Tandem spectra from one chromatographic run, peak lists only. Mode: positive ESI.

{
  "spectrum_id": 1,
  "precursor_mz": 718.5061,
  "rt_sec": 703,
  "mz": [99.0847,117.0955,157.1261,175.1367,186.1279,233.1785,313.2018,351.2267,371.2444,380.2490,389.2534,409.2694,409.7710,438.2901,438.7919,447.2949,467.3124,467.8145,496.3322,496.8327,505.3372,525.3536,525.8534,554.3740,563.3772,621.4201,679.4603,714.9839],
  "abundance": [238,684,306,479,325,327,262,243,278,487,672,671,252,771,291,1000,861,278,664,281,719,562,252,445,640,636,741,308]
}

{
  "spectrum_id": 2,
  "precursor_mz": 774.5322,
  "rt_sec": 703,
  "mz": [117.0954,157.1269,175.1369,186.1282,389.2524,395.2544,409.2706,424.2729,438.2890,447.2943,453.2955,467.3103,477.3067,482.3154,496.3302,505.3389,511.3352,525.3526,540.3566,563.3797,679.4650,709.4739,725.5007,725.8338,726.1724,737.5035,767.5167,774.5334],
  "abundance": [49,27,32,28,30,27,36,47,35,40,57,41,36,42,39,30,41,30,33,31,31,27,74,117,66,38,33,1000]
}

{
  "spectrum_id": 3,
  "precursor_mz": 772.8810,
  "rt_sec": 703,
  "mz": [117.0947,157.1257,175.1361,380.2473,395.2544,409.2714,424.2769,438.2898,447.2939,453.2985,467.3123,482.3165,496.3344,505.3380,511.3368,540.3577,563.3816,621.4213,679.4615,725.5011,725.8335,726.1707,737.5041,767.5131,769.5247,769.8605,770.1969,770.5256],
  "abundance": [489,331,381,313,312,315,434,483,363,405,441,387,472,319,472,335,321,311,310,844,1000,659,388,367,733,721,478,309]
}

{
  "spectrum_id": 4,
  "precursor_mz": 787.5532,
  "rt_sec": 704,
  "mz": [99.0846,117.0954,157.1263,175.1377,388.2448,389.2519,409.2688,417.2655,438.2922,446.2883,447.2953,467.3104,475.3076,496.3360,504.3290,505.3376,533.3517,562.3712,563.3755,591.3901,620.4139,621.4229,679.4643,695.4548,725.5023,737.5076,740.1765,740.5062],
  "abundance": [561,875,649,1000,510,481,613,527,569,893,605,673,860,635,633,729,623,466,494,532,536,610,864,463,601,555,505,825]
}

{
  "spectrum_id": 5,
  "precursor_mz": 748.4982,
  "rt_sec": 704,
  "mz": [117.0951,725.4995,725.8337,726.1684,726.5034,726.8376,727.1661,744.8432,745.1789,745.5128,745.8462,746.1818],
  "abundance": [26,936,1000,695,364,160,38,160,154,116,72,21]
}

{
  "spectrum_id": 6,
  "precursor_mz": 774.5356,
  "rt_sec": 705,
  "mz": [99.0850,117.0948,157.1256,389.2549,395.2552,409.2686,419.2621,424.2739,438.2909,447.2941,453.2959,467.3133,482.3171,496.3315,505.3366,511.3372,511.8373,525.3531,540.3545,563.3782,569.3817,679.4598,725.4977,725.8343,726.1688,737.5014,767.5103,774.5327],
  "abundance": [28,44,34,30,32,37,29,44,42,27,47,38,37,33,28,42,27,33,39,28,26,32,64,82,52,36,29,1000]
}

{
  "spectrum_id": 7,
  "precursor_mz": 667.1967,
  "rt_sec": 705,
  "mz": [117.0944,158.9678,175.1358,226.9546,351.2289,353.2077,380.2491,389.2505,409.2658,438.2870,447.2927,467.3125,467.8105,496.3327,496.8330,518.3421,525.3525,527.3340,554.3760,563.3708,576.3840,583.3982,605.4067,612.4102,621.4168,641.4341,643.4188,667.1998],
  "abundance": [80,50,41,78,35,38,37,59,66,41,56,81,42,96,61,44,91,38,70,47,35,52,40,41,43,37,52,1000]
}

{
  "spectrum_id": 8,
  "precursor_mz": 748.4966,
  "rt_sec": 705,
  "mz": [175.1366,725.5000,725.8345,726.1682,726.5022,726.8363,727.1736,727.5045,744.5085,744.8436,745.1825,745.5152,745.8484,746.1821],
  "abundance": [22,885,1000,660,349,176,32,20,22,207,273,211,105,47]
}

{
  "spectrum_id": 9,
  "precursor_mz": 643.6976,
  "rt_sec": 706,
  "mz": [117.0957,380.2509,389.2521,409.2728,438.2931,438.7932,447.2969,460.3092,467.3130,468.3045,483.3045,489.3254,490.3183,496.3344,496.8423,505.3422,512.3372,519.3436,525.3577,541.3499,554.3681,577.3820,605.4076,640.4135,640.9141,641.4286,641.6832,641.9377],
  "abundance": [633,449,402,406,553,565,545,509,718,538,446,769,700,536,473,384,402,402,611,456,660,427,380,806,1000,749,698,789]
}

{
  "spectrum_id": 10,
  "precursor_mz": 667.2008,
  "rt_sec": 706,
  "mz": [117.0955,175.1369,186.1295,226.9545,371.2440,380.2533,393.2112,409.2707,438.2905,438.7935,447.2977,467.3112,496.3292,496.8367,525.3522,525.8597,527.3339,554.3754,556.3588,563.3759,567.3439,583.3990,583.9001,612.4163,613.4088,621.4193,625.3704,667.1996],
  "abundance": [57,65,44,56,45,49,50,70,80,50,56,97,56,53,117,54,46,54,45,51,41,52,52,63,40,52,39,1000]
}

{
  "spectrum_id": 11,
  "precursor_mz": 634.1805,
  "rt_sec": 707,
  "mz": [90.9813,115.0795,158.9676,175.1395,186.1285,226.9556,233.1754,366.2329,380.2485,402.2636,409.2747,417.2669,438.2903,445.2939,447.2967,467.3107,497.3218,505.3350,511.3387,526.3459,548.3520,613.4196,630.6707,630.9250,631.1716,631.4058,632.4239,634.1785],
  "abundance": [21,22,79,32,21,178,22,25,26,41,32,24,36,23,27,37,30,25,30,31,21,26,32,53,40,77,27,1000]
}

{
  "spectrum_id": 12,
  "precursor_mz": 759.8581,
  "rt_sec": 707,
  "mz": [99.0848,117.0952,157.1273,175.1376,373.2453,402.2614,409.2729,431.2849,433.2838,438.2912,447.2948,460.3044,467.3142,489.3257,496.3336,496.8324,505.3343,518.3461,607.4088,665.4487,679.4640,723.4853,737.5054,740.1737,740.5124,740.8440,741.1772,759.8587],
  "abundance": [34,45,38,33,32,31,35,40,36,35,40,34,56,44,48,35,35,36,32,35,36,32,39,115,126,69,35,1000]
}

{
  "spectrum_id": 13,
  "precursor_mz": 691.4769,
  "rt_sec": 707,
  "mz": [99.0861,117.0949,175.1372,388.2469,410.2606,438.2918,439.2829,447.2924,453.2951,467.8125,496.3349,497.3344,505.3275,512.3259,525.3550,583.3981,583.8987,613.4084,621.4113,678.4534,679.4573,681.4509,688.9629,689.2131,689.4637,689.7123,689.9667,691.4666],
  "abundance": [181,240,212,165,183,181,152,146,148,149,278,183,176,165,231,149,185,174,189,152,162,172,718,875,1000,389,173,378]
}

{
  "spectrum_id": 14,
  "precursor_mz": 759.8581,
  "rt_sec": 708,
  "mz": [117.0953,175.1365,380.2526,389.2549,402.2608,409.2685,431.2827,438.2937,447.2961,460.3033,467.3142,467.8149,489.3265,496.3342,505.3370,518.3484,525.3522,547.3658,554.3757,583.3978,607.4051,679.4613,723.4904,737.5013,740.1811,740.5116,740.8443,759.8593],
  "abundance": [55,38,38,33,46,54,48,52,44,43,48,32,54,40,43,44,35,39,37,34,32,43,42,41,95,89,49,1000]
}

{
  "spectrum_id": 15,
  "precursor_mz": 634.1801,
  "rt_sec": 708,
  "mz": [90.9775,117.0953,158.9683,226.9560,362.9321,377.2220,380.2506,409.2688,410.2589,431.2868,438.2874,447.3002,453.2997,467.3119,467.8175,496.3329,518.3486,525.3635,526.3748,548.3693,549.3656,555.3634,563.3830,621.4228,631.1832,631.4099,632.4136,634.1797],
  "abundance": [22,22,49,144,22,33,23,62,31,29,27,28,23,37,34,57,22,21,26,25,21,25,23,29,21,80,24,1000]
}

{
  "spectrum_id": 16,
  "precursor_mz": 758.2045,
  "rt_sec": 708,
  "mz": [117.0950,157.1271,175.1375,389.2534,409.2686,431.2829,438.2927,460.3055,467.3129,489.3232,491.3221,505.3369,518.3444,525.3553,576.3854,621.4185,665.4440,679.4621,723.4865,737.5042,740.1764,740.5081,740.8448,754.8528,755.1924,755.5226,755.8573,756.1925],
  "abundance": [426,208,333,240,352,296,333,338,279,339,238,250,270,278,215,220,240,306,219,304,273,357,322,676,1000,839,352,208]
}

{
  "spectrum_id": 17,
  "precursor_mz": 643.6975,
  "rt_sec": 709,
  "mz": [175.1368,380.2444,402.2610,409.2675,425.2660,431.2807,438.2915,438.7895,454.2855,467.3092,467.8123,483.3105,496.3310,496.8404,512.3343,518.8491,525.3555,525.8542,541.3497,554.3702,570.3692,583.3972,583.8972,640.4120,640.9152,641.4368,641.6810,641.9326],
  "abundance": [573,410,418,536,481,390,547,553,429,530,403,464,896,582,397,486,484,429,433,553,471,431,523,680,1000,667,514,495]
}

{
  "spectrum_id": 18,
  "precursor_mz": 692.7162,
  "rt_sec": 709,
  "mz": [99.0858,117.0953,133.0918,157.1255,175.1373,389.2505,438.2971,439.2823,446.2910,447.2931,460.3028,467.3156,475.3056,482.3193,497.3294,504.3247,525.3560,548.3600,554.3752,555.3653,613.4101,621.4093,642.4266,678.4553,689.2102,689.4600,689.7106,692.7185],
  "abundance": [55,69,56,43,64,41,66,49,93,51,47,58,47,49,40,51,61,51,42,45,63,45,46,44,118,136,94,1000]
}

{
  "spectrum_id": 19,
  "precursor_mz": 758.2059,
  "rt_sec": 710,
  "mz": [117.0955,175.1364,402.2623,409.2695,431.2845,433.2781,438.2888,438.7920,447.2952,460.3061,467.3143,489.3238,496.3337,518.3456,525.3558,547.3670,549.3611,621.4225,665.4516,679.4600,723.4892,737.5078,740.1744,740.5094,754.8516,755.1836,755.5200,755.8587],
  "abundance": [635,487,527,590,576,419,560,344,433,656,535,596,524,462,479,603,401,363,366,468,443,456,367,551,683,1000,639,404]
}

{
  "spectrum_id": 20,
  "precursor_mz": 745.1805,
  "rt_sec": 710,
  "mz": [117.0951,175.1370,186.1276,380.2490,389.2556,409.2711,438.2905,438.7910,447.2971,467.3120,467.8156,496.3322,505.3353,525.3519,554.3746,563.3781,621.4190,679.4634,725.5002,725.8339,726.1693,726.5027,726.8346,737.5029,741.1772,741.5131,741.8505,745.1822],
  "abundance": [49,42,38,56,66,96,98,51,71,92,56,99,57,76,53,46,54,79,531,514,322,139,45,72,41,105,75,1000]
}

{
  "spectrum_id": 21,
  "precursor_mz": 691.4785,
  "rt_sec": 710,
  "mz": [117.0954,133.0908,157.1262,175.1379,409.2702,410.2602,432.2793,438.2897,446.2924,447.2950,461.3022,467.3148,475.3160,505.3288,525.3574,526.3445,540.3616,569.3786,612.4072,670.9593,671.4492,679.4546,688.9629,689.2151,689.4634,689.7191,689.9635,691.4720],
  "abundance": [513,282,287,322,273,259,259,308,269,427,300,354,243,356,385,303,264,249,271,258,292,287,971,815,1000,320,304,707]
}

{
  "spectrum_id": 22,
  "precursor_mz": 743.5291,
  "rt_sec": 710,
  "mz": [117.0961,380.2492,389.2522,409.2700,438.2929,447.2933,467.3130,467.8165,496.3342,496.8358,505.3362,525.3546,554.3810,563.3802,621.4227,679.4631,725.5016,725.8355,726.1719,726.5012,737.5050,740.1767,740.5105,740.7412,740.8454,741.1786,741.5151,741.8492],
  "abundance": [40,43,41,52,67,55,83,42,57,39,50,52,48,50,47,44,238,241,109,56,54,647,1000,39,653,336,134,58]
}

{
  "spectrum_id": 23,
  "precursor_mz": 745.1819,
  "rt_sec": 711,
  "mz": [117.0955,175.1372,380.2491,389.2530,409.2692,409.7703,438.2914,438.7917,447.2946,467.3103,467.8133,496.3317,496.8353,505.3349,525.3544,554.3741,563.3809,583.3943,621.4207,679.4623,725.5001,725.8346,726.1703,726.5033,737.5045,738.5042,741.5135,745.1819],
  "abundance": [62,38,61,41,67,46,95,49,66,89,50,74,46,51,78,50,46,39,47,66,239,257,136,71,75,41,44,1000]
}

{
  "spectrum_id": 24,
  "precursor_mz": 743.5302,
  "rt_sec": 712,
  "mz": [117.0950,175.1376,380.2520,389.2536,409.2697,438.2903,438.7926,447.2959,467.3112,467.8132,496.3332,505.3374,525.3524,554.3758,563.3806,583.3953,621.4202,679.4611,725.4992,725.8353,726.1660,737.5034,740.1760,740.2402,740.5102,740.8453,741.1791,741.5141],
  "abundance": [95,75,90,93,113,138,65,139,153,77,116,95,93,73,102,63,104,123,340,306,173,130,711,78,1000,705,354,131]
}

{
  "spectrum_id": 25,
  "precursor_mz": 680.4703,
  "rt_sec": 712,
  "mz": [117.0952,133.0899,175.1359,380.2510,410.2594,438.2888,447.2923,460.3053,467.3165,475.3055,496.3352,504.3328,504.8320,512.3292,519.3381,526.3486,533.3575,554.8753,562.3687,577.3792,612.4158,677.4094,677.9571,678.2067,678.4547,678.7056,678.9666,680.4746],
  "abundance": [248,251,217,157,198,155,162,170,161,176,285,240,186,184,175,171,181,169,196,163,154,782,762,1000,978,375,234,408]
}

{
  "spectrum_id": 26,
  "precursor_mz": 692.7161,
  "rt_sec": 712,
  "mz": [99.0839,117.0951,133.0908,175.1376,233.1787,374.2314,380.2474,403.2484,409.2672,417.2681,438.2876,447.2899,453.2890,460.2984,468.3047,475.3106,489.3251,496.3329,497.3163,518.8551,525.3559,554.3766,612.4152,679.4614,689.2164,689.4540,689.7086,692.7158],
  "abundance": [42,64,72,52,42,46,49,48,61,45,56,52,50,44,43,47,52,52,53,43,69,41,53,54,43,126,49,1000]
}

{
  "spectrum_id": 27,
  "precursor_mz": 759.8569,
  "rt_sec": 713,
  "mz": [117.0953,175.1369,380.2471,389.2533,402.2625,409.2697,431.2820,433.2790,438.2925,447.2951,460.3038,460.8063,467.3119,467.8127,489.3253,491.3225,496.3337,505.3370,518.3445,525.3523,547.3638,554.3708,621.4197,665.4453,679.4593,723.4871,737.5052,759.8574],
  "abundance": [35,30,25,25,41,45,48,31,44,36,43,27,43,25,43,25,43,26,36,31,31,26,27,28,28,32,37,1000]
}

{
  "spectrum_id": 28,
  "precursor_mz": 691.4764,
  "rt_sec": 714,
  "mz": [117.0941,133.0899,175.1384,373.2374,389.2487,409.2704,431.2798,438.2888,446.2870,447.2903,460.3059,467.3009,489.3252,496.3329,496.8312,505.3317,583.3917,584.3907,607.3856,613.4076,670.9597,671.2068,671.4539,683.4261,688.9639,689.2158,689.4545,691.4722],
  "abundance": [610,450,355,351,453,604,363,374,389,437,415,377,499,553,489,520,429,373,363,400,511,488,375,380,718,588,987,1000]
}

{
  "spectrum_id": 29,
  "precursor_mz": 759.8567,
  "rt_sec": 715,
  "mz": [99.0850,117.0955,175.1363,380.2473,389.2542,402.2611,409.2674,431.2819,433.2779,438.2898,447.2938,460.3018,467.3095,489.3229,496.3300,505.3361,518.3436,525.3508,547.3632,554.3721,563.3776,576.3839,621.4188,665.4443,679.4591,723.4857,737.5019,759.8556],
  "abundance": [23,33,22,26,30,32,31,45,26,44,33,40,42,46,37,28,37,28,33,27,25,23,22,26,30,33,33,1000]
}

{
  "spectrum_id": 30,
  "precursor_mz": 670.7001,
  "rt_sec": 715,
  "mz": [117.0949,233.1769,381.2351,388.2488,402.2565,417.2702,431.2798,439.2790,453.2947,468.3034,475.3082,497.3201,507.3187,511.3392,526.3478,526.8467,533.3506,555.3647,569.3727,641.4247,649.4272,656.1901,656.4379,667.1967,667.4410,667.7012,667.9550,670.7012],
  "abundance": [40,29,28,33,35,37,30,41,35,39,38,30,29,50,41,32,28,30,33,29,29,36,29,139,121,71,41,1000]
}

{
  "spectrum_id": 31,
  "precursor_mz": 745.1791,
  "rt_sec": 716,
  "mz": [117.0946,175.1365,186.1270,351.2259,380.2470,389.2520,409.2683,409.7715,438.2893,438.7925,447.2933,467.3098,467.8116,496.3300,496.8335,505.3353,525.3504,525.8520,554.3710,554.8723,563.3754,583.3928,621.4169,679.4587,725.4969,725.8320,737.4997,745.1788],
  "abundance": [37,35,29,24,45,48,68,28,80,39,61,91,47,69,40,48,58,39,50,26,43,32,50,53,35,41,66,1000]
}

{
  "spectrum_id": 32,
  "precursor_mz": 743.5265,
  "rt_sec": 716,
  "mz": [117.0949,175.1359,186.1274,380.2472,389.2517,409.2691,409.7704,438.2896,438.7899,447.2931,467.3073,467.8116,496.3312,496.8314,505.3339,525.3492,525.8523,554.3710,563.3758,583.3909,621.4179,679.4583,725.4946,725.8293,737.5005,740.1734,740.5048,740.8411],
  "abundance": [508,450,362,489,622,833,355,914,405,856,916,534,737,462,607,771,389,520,648,396,707,820,406,361,788,479,1000,523]
}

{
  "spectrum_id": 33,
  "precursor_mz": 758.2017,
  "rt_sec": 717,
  "mz": [117.0952,157.1254,175.1362,373.2375,389.2521,402.2588,409.2677,431.2814,433.2765,438.2895,447.2924,460.3015,467.3088,467.8105,489.3250,491.3166,496.3297,496.8329,505.3355,518.3438,525.3498,547.3636,554.3707,563.3746,665.4412,679.4572,723.4844,737.4996],
  "abundance": [909,690,972,565,672,798,826,703,623,942,709,784,802,544,1000,620,800,523,542,754,729,670,644,600,574,593,627,813]
}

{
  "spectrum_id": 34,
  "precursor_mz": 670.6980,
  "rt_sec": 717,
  "mz": [117.0954,133.0906,175.1348,381.2379,389.2533,402.2569,405.2490,417.2674,424.2718,431.2788,439.2747,460.2943,461.2878,475.3040,489.3185,496.3271,497.3216,505.3249,511.3332,519.8383,526.3454,548.3575,576.3818,667.1984,667.4426,667.6984,667.7939,670.6985],
  "abundance": [34,31,31,30,37,40,29,31,29,29,30,31,34,46,34,39,33,29,35,31,29,29,34,96,97,54,35,1000]
}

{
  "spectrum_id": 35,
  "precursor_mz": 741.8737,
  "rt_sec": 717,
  "mz": [117.0946,175.1363,186.1274,351.2264,380.2466,389.2517,409.2685,409.7699,438.2890,438.7903,447.2928,467.3095,467.8113,496.3286,496.8323,505.3340,525.3505,525.8531,554.3726,554.8735,563.3765,583.3911,621.4164,679.4592,737.5010,738.5037,740.1730,740.2404],
  "abundance": [513,358,340,302,591,561,834,355,1000,466,755,939,466,900,485,575,652,416,584,327,547,355,593,660,752,318,487,307]
}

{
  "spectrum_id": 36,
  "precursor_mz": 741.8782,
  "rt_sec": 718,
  "mz": [117.0954,175.1375,186.1288,351.2284,380.2490,389.2528,409.2703,409.7725,438.2908,438.7930,447.2957,467.3116,467.8141,496.3340,496.8339,505.3371,525.3541,525.8538,554.3752,554.8770,563.3792,583.3971,621.4199,679.4616,737.5035,738.5076,740.1759,740.2480],
  "abundance": [524,388,343,306,511,529,777,321,1000,429,748,885,488,940,480,524,765,317,604,312,525,385,480,661,780,319,347,316]
}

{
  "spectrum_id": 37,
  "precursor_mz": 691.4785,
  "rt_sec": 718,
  "mz": [117.0943,157.1265,175.1377,380.2504,389.2481,402.2605,409.2676,417.2672,433.2682,438.2893,438.7905,447.2896,460.3105,467.3133,467.8116,489.3206,496.3337,496.8338,505.3385,525.3544,554.3719,583.3958,621.4160,670.9545,671.2075,671.4547,689.4488,691.4721],
  "abundance": [835,434,456,435,495,378,667,450,399,643,518,445,541,651,472,455,625,382,489,859,532,451,437,797,747,570,753,1000]
}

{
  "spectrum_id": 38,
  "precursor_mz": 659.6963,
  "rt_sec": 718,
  "mz": [133.0889,177.1162,389.2517,395.2636,402.2593,409.2660,424.2752,438.2936,439.2809,439.7792,446.2884,467.3069,475.3062,496.3362,497.3256,504.3272,511.3368,562.3726,569.3771,620.9194,645.4343,655.9396,656.1932,656.4417,656.6941,656.9453,657.4453,659.6962],
  "abundance": [29,31,29,28,30,28,31,30,30,28,43,30,40,39,30,29,39,36,40,28,29,45,156,146,133,52,29,1000]
}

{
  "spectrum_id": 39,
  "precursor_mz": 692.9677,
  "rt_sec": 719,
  "mz": [87.0499,117.0962,157.1250,175.1372,380.2467,389.2535,402.2646,409.2686,438.2904,438.7925,467.3104,467.8204,491.3051,496.3343,496.8326,505.3327,525.3583,526.3519,554.3793,563.3779,583.3953,612.9254,621.4225,679.4584,681.4486,690.4548,692.9672],
  "abundance": [65,104,90,93,133,75,90,107,150,70,144,85,65,105,73,85,163,83,157,69,75,82,79,99,87,77,1000]
}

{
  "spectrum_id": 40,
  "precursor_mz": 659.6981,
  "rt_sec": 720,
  "mz": [117.0953,133.0896,175.1364,366.2329,389.2551,395.2569,402.2625,410.2629,424.2741,439.2823,446.2878,447.3015,468.3074,482.3140,496.3338,497.3235,504.3287,526.3458,540.3598,547.3611,554.3753,655.9373,656.1895,656.4448,656.6962,656.9456,657.1989,659.6967],
  "abundance": [54,37,31,28,36,34,29,32,38,37,52,42,40,34,32,44,33,29,38,29,47,36,156,127,78,49,36,1000]
}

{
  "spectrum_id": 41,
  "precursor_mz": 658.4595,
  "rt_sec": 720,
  "mz": [175.1347,380.2516,409.2676,417.2781,438.2934,439.2804,446.2899,447.2974,453.2956,467.3123,467.8225,468.3078,482.3218,496.3328,497.3251,525.8605,533.3508,540.3606,554.3745,562.3721,613.4099,623.3984,651.4386,655.9409,656.1984,656.4438,656.6956,656.9470],
  "abundance": [108,141,129,122,178,129,141,138,110,149,117,125,114,118,108,113,110,131,160,146,162,118,122,728,1000,831,429,253]
}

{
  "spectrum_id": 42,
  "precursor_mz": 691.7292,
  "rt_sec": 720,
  "mz": [117.0959,175.1377,226.9548,351.2241,409.2721,409.7747,438.2932,447.2949,460.3056,467.3107,467.8132,489.3274,496.3307,496.8366,497.3291,505.3371,518.3513,525.3531,554.3760,583.3943,583.8958,612.4166,621.4174,641.4360,671.2053,679.4605,689.4532,691.7259],
  "abundance": [600,581,479,410,729,406,942,597,433,960,468,413,1000,413,463,403,403,809,713,677,436,468,664,410,569,458,700,1000]
}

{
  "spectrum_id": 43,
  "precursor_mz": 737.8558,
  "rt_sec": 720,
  "mz": [99.0857,115.0797,117.0954,157.1092,157.1274,175.1372,186.1287,233.1797,313.2034,351.2295,380.2508,389.2549,409.2722,438.2920,438.7966,447.2957,467.3120,467.8168,496.3338,505.3387,525.3553,525.8567,554.3769,563.3786,583.3973,612.4171,621.4232,679.4626],
  "abundance": [357,299,859,271,406,794,337,433,292,321,500,748,747,1000,399,948,911,409,781,844,758,312,440,771,376,267,772,737]
}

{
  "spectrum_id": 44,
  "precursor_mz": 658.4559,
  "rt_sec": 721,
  "mz": [89.0652,90.9811,117.0952,175.1362,388.2502,405.2560,409.2646,453.2946,460.2989,467.3105,468.3089,482.8183,496.3319,504.3294,511.3382,518.3433,533.3447,540.3591,540.8613,554.3712,554.8743,562.3719,583.3887,655.9385,656.1902,656.4359,656.6882,656.9395],
  "abundance": [218,198,271,216,222,183,213,213,196,198,206,215,200,250,196,191,207,185,226,187,218,246,225,701,1000,673,509,258]
}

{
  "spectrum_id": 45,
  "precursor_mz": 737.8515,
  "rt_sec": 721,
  "mz": [99.0848,117.0948,157.1082,157.1252,175.1367,186.1275,233.1781,313.2018,351.2283,380.2477,389.2524,409.2685,438.2893,438.7928,447.2941,467.3103,467.8119,496.3320,496.8351,505.3346,525.3531,525.8544,554.3746,563.3774,583.3955,612.4167,621.4180,679.4610],
  "abundance": [353,818,302,339,612,298,370,304,263,600,692,836,928,264,1000,905,263,850,321,742,629,306,436,735,354,289,688,667]
}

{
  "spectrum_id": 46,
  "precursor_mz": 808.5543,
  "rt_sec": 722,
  "mz": [99.0843,117.0949,157.1255,175.1369,388.2440,409.2719,417.2652,438.2913,446.2885,447.2933,463.2901,467.3093,475.3083,496.3313,504.3264,504.8321,505.3379,525.3549,533.3514,562.3689,563.3749,621.4218,737.4985,759.5174,759.8583,760.1916,795.5439,808.5534],
  "abundance": [26,53,32,35,30,33,35,35,34,24,31,47,29,33,45,26,40,25,50,24,29,25,29,31,42,25,29,1000]
}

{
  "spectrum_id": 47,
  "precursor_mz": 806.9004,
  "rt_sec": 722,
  "mz": [99.0849,117.0952,157.1265,175.1369,388.2437,405.2462,409.2664,417.2680,446.2862,447.2935,467.3085,467.8146,475.3091,496.3333,504.3275,505.3326,525.3530,533.3513,562.3713,563.3776,591.3925,621.4153,679.4608,737.5057,753.4903,759.5190,759.8613,760.1953],
  "abundance": [642,835,721,1000,516,512,582,512,779,595,642,567,675,657,790,627,685,692,490,472,570,517,646,638,503,677,665,500]
}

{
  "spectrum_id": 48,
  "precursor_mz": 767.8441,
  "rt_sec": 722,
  "mz": [157.1261,226.9550,511.3338,729.2410,729.4889,744.8465,745.1803,745.5143,745.8493,746.1830,746.5178,764.1843,764.5236,764.8608,765.1894,765.5114],
  "abundance": [29,34,20,27,22,894,1000,575,322,153,56,101,97,73,61,44]
}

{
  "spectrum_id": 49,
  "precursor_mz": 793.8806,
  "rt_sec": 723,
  "mz": [99.0841,117.0949,157.1085,175.1371,409.2698,424.2739,438.2900,447.2942,453.2973,467.3112,482.3155,482.8163,496.3318,511.3376,511.8405,525.3523,540.3568,554.3766,563.3727,651.4320,679.4603,737.5062,744.8475,745.1807,745.5160,745.8499,767.5099,793.8792],
  "abundance": [33,56,31,43,43,48,50,50,58,49,56,38,50,40,32,40,49,32,39,37,34,36,123,173,99,52,34,1000]
}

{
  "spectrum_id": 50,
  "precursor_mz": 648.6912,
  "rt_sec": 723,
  "mz": [117.0956,366.2329,389.2570,417.2665,431.2800,438.2896,447.2910,460.3014,467.3141,475.2973,489.3263,496.3287,504.3276,519.3381,533.3534,540.3630,555.3796,569.3803,605.4137,621.4214,634.4257,645.1808,645.4333,645.6837,645.9290,646.4359,646.9373,648.6894],
  "abundance": [60,33,33,34,36,56,35,48,47,34,36,47,50,39,36,31,33,32,34,39,33,196,199,109,60,40,46,1000]
}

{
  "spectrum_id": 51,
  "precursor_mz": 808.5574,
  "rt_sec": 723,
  "mz": [99.0850,117.0954,157.1264,175.1363,388.2468,409.2729,417.2686,438.2899,446.2887,467.3105,475.3080,475.8142,496.3344,504.3297,505.3408,525.3531,533.3500,562.3683,563.3757,591.3872,621.4174,679.4579,744.8445,753.5024,759.5220,759.8582,795.5403,808.5570],
  "abundance": [28,37,37,40,30,32,32,46,38,37,57,25,34,50,30,33,30,48,27,28,26,31,35,28,36,47,36,1000]
}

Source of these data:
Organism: Mus musculus
Acquired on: impact
Study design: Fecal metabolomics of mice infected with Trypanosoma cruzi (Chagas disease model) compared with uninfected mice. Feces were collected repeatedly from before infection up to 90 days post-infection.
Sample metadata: material: feces; latitude and longitude as deposited: 32.84 N, 117.26 W; extract: 50% methanol; time: day 24 post-infection; infection phase: post; method: LC-MS C18 positive ESI, maXis Impact; treatment: Trypanosoma cruzi infection (CL+Luc); health: Chagas disease (infected)
